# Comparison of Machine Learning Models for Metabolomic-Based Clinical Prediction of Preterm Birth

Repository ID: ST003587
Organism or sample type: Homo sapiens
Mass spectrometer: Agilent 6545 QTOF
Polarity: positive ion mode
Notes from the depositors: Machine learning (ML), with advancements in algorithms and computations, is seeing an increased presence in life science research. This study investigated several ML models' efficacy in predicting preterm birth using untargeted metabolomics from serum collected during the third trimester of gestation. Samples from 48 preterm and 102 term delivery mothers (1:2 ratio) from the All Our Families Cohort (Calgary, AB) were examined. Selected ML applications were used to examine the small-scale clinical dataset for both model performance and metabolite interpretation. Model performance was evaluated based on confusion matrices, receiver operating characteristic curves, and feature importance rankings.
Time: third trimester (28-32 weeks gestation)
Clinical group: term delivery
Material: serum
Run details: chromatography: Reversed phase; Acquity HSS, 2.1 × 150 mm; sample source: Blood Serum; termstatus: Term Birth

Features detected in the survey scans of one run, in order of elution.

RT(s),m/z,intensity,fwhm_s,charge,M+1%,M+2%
582,798.977,2.6e3,3,2,86,-
582,548.297,2.2e3,4,2,74,-
582,287.129,1.8e3,6,-,-,-
582,550.301,1.6e3,4,2,46,-
583,811.536,1.5e3,10,-,-,-
583,810.977,1.3e3,3,2,91,-
583,619.256,8.4e2,6,-,-,-
583,607.400,1.8e3,4,1,28,-
583,563.311,1.2e3,5,2,64,-
583,560.296,1.2e3,4,2,45,-
584,551.311,5.8e3,3,2,53,-
584,813.985,3.1e3,3,2,72,-
584,563.374,2.9e3,4,1,28,-
584,300.633,1.5e3,4,2,36,-
584,634.307,1.2e3,4,1,36,-
584,825.985,1.1e3,4,2,101,-
584,558.419,7.2e2,3,-,-,-
585,256.195,1.2e3,6,-,-,-
585,519.348,4.2e3,4,-,-,-
585,628.296,1.0e3,7,-,-,-
585,651.297,8.1e2,4,-,-,-
585,514.393,1.0e3,5,-,-,-
586,453.244,5.4e3,3,1,20,-
586,470.367,1.4e3,4,1,25,-
586,417.765,1.4e3,11,-,-,-
586,426.340,1.0e3,4,-,-,-
586,414.785,7.8e2,15,-,-,-
587,391.242,1.4e3,4,-,-,-
587,556.850,1.2e3,11,-,-,-
587,553.871,7.8e2,11,-,-,-
587,219.195,5.3e3,4,1,14,-
587,379.171,4.4e3,4,1,16,-
587,140.067,2.5e3,5,-,-,-
587,236.221,2.2e3,4,-,-,-
587,533.364,3.7e3,9,1,35,-
588,511.250,3.1e3,6,-,-,-
588,361.233,2.8e3,7,-,-,-
588,327.212,1.1e3,4,-,-,-
588,325.176,9.0e2,7,-,-,-
588,314.340,8.2e2,9,-,-,-
588,411.270,6.2e3,3,1,17,-
588,307.166,3.5e3,4,1,20,-
588,556.349,1.9e3,11,-,-,-
588,341.207,5.8e3,4,1,17,-
588,454.291,2.7e3,4,1,25,-
589,345.202,2.0e3,6,1,21,-
589,333.202,1.2e3,6,-,-,-
589,476.273,1.0e3,4,-,-,-
589,149.023,2.1e3,4,-,-,-
589,363.176,1.7e3,5,1,22,-
589,246.623,7.9e2,4,-,-,-
589,347.160,1.1e3,5,-,-,-
589,251.127,8.0e2,5,-,-,-
590,372.346,5.0e3,5,1,23,-
590,347.181,2.3e3,5,1,17,-
590,249.182,1.7e3,18,-,-,-
590,307.187,1.1e3,4,-,-,-
590,179.588,1.1e3,3,-,-,-
590,68.993,8.9e2,21,-,-,-
590,415.169,7.5e2,4,-,-,-
590,395.250,2.9e3,12,2,41,-
590,534.336,2.8e3,13,2,55,-
590,767.510,2.2e3,12,1,38,-
590,223.104,8.0e2,3,-,-,-
591,391.162,1.8e3,4,1,23,-
591,531.858,1.1e3,13,-,-,-
591,311.160,8.1e2,7,-,-,-
591,202.591,2.5e3,4,2,27,-
591,437.192,1.6e3,10,1,26,-
591,295.165,1.3e3,4,-,-,-
592,311.197,3.7e3,3,-,-,-
592,277.140,1.6e3,5,-,-,-
592,263.197,1.3e3,8,-,-,-
592,379.207,1.2e3,5,1,22,-
592,339.179,8.4e2,3,-,-,-
592,508.337,7.4e2,6,-,-,-
593,397.233,9.0e2,5,-,-,-
594,297.146,1.1e3,5,2,31,-
594,271.187,3.5e3,4,1,13,-
594,339.213,3.5e3,4,1,15,-
594,434.224,1.9e3,4,1,32,-
594,509.845,1.3e3,14,2,62,-
594,307.151,1.2e3,2,-,-,-
594,580.290,8.4e2,4,-,-,-
594,513.326,7.6e2,13,-,-,-
594,268.649,7.6e2,5,-,-,-
595,512.323,3.5e3,13,2,52,-
595,321.239,7.5e2,18,-,-,-
596,723.485,3.9e3,10,1,28,-
597,125.986,2.5e3,20,-,-,-
597,373.234,2.9e3,6,1,17,-
597,489.338,2.5e3,7,-,-,-
597,317.207,1.8e3,13,1,26,-
597,303.192,1.0e3,7,-,-,-
597,292.654,8.9e2,4,-,-,-
597,568.335,8.8e2,4,1,31,-
597,546.353,2.3e3,4,1,30,-
597,315.193,1.9e3,6,1,26,-
598,157.083,1.3e3,17,-,-,-
598,275.161,7.4e2,4,-,-,-
598,185.588,1.5e3,4,2,29,-
598,206.101,9.9e2,4,-,-,-
598,294.205,7.3e2,4,-,-,-
599,299.160,2.6e3,4,1,15,-
599,161.096,9.8e2,4,-,-,-
599,370.257,9.7e2,4,1,33,-
599,194.593,8.8e2,4,-,-,-
599,332.222,8.7e2,4,-,-,-
599,215.106,7.4e2,4,-,-,-
599,490.811,2.2e3,10,-,-,-
599,101.950,1.5e3,18,-,-,-
599,570.354,1.5e3,4,1,29,-
599,142.976,1.0e3,18,-,-,-
600,348.132,1.3e3,4,-,-,-
600,319.187,7.4e2,5,-,-,-
600,321.166,1.6e3,3,1,21,-
600,629.396,1.0e3,11,2,69,-
600,201.975,8.6e2,18,-,-,-
601,490.310,4.5e3,10,1,17,-
601,487.832,1.4e3,10,2,56,-
601,423.197,1.3e3,7,-,-,-
601,357.202,1.1e3,19,-,-,-
601,437.209,8.5e2,4,-,-,-
601,305.207,1.1e3,14,-,-,-
601,498.255,8.0e2,4,-,-,-
602,313.234,1.2e3,8,-,-,-
602,246.623,4.6e3,4,2,20,-
602,327.192,1.0e3,18,-,-,-
603,235.166,8.8e2,3,-,-,-
603,269.208,2.7e3,6,-,-,-
603,107.966,7.8e2,18,-,-,-
603,607.382,1.5e3,13,2,62,-
604,359.218,4.9e3,3,1,17,-
604,349.161,9.1e2,3,-,-,-
604,468.297,4.5e3,12,2,45,-
604,679.458,4.1e3,10,1,30,-
604,331.223,2.9e3,4,-,-,-
604,539.317,2.7e3,6,-,-,-
604,279.194,1.5e3,4,-,-,-
604,465.819,1.3e3,13,2,51,-
604,307.166,1.2e3,6,-,-,-
604,523.249,1.0e3,10,1,30,-
604,405.260,9.6e2,7,-,-,-
604,140.067,2.4e3,2,-,-,-
604,467.259,2.4e3,6,1,20,-
604,371.218,1.7e3,3,1,22,-
605,597.280,1.1e3,8,-,-,-
605,603.297,3.0e3,7,-,-,-
606,534.292,1.6e3,5,1,43,-
606,522.795,1.0e3,4,1,52,-
606,913.603,7.6e2,7,1,52,-
606,297.146,3.7e3,6,2,36,-
606,524.298,2.5e3,4,2,53,-
606,298.144,1.9e3,6,-,-,-
606,296.145,1.4e3,6,-,-,-
606,799.979,1.1e3,3,2,76,-
606,762.978,2.3e3,3,2,93,-
606,526.301,1.6e3,5,2,46,-
606,808.473,8.7e2,5,2,76,-
607,523.296,1.1e3,4,2,50,-
607,277.631,7.6e2,6,-,-,-
607,269.643,7.2e2,6,2,49,-
607,580.290,2.3e3,7,-,-,-
607,276.633,1.7e3,7,2,40,-
607,521.329,1.1e3,5,-,-,-
607,459.246,9.7e2,5,-,-,-
607,540.318,1.9e3,5,2,46,-
607,295.642,1.5e3,5,1,29,-
607,790.993,1.3e3,3,2,76,-
607,595.255,8.3e2,6,-,-,-
608,292.654,2.9e3,5,-,-,-
608,214.216,9.4e2,6,-,-,-
608,445.311,8.6e2,6,-,-,-
609,293.156,9.8e2,6,-,-,-
609,313.670,7.3e2,8,-,-,-
610,98.984,4.4e3,4,-,-,-
610,389.228,4.1e3,5,-,-,-
610,307.166,2.8e3,4,1,19,-
610,582.891,7.5e2,11,2,69,-
610,555.316,1.2e3,3,-,-,-
610,447.276,8.6e2,5,-,-,-
610,575.344,7.9e2,3,-,-,-
610,140.068,2.4e3,4,-,-,-
610,312.228,1.6e3,4,-,-,-
610,869.578,9.0e2,12,1,50,-
611,585.370,1.8e3,14,2,57,-
611,365.265,8.0e2,4,-,-,-
612,605.327,1.0e3,3,1,35,-
612,419.275,8.7e2,4,-,-,-
612,365.192,2.5e3,7,1,17,-
612,377.192,7.3e2,7,-,-,-
612,371.218,4.4e3,3,1,19,-
612,635.432,3.5e3,10,1,32,-
612,373.233,1.1e3,4,1,25,-
613,446.284,4.5e3,10,2,45,-
613,563.859,1.4e3,11,-,-,-
613,349.161,1.4e3,4,-,-,-
613,443.806,1.5e3,11,-,-,-
613,609.387,1.5e3,3,1,27,-
613,691.452,1.2e3,3,1,43,-
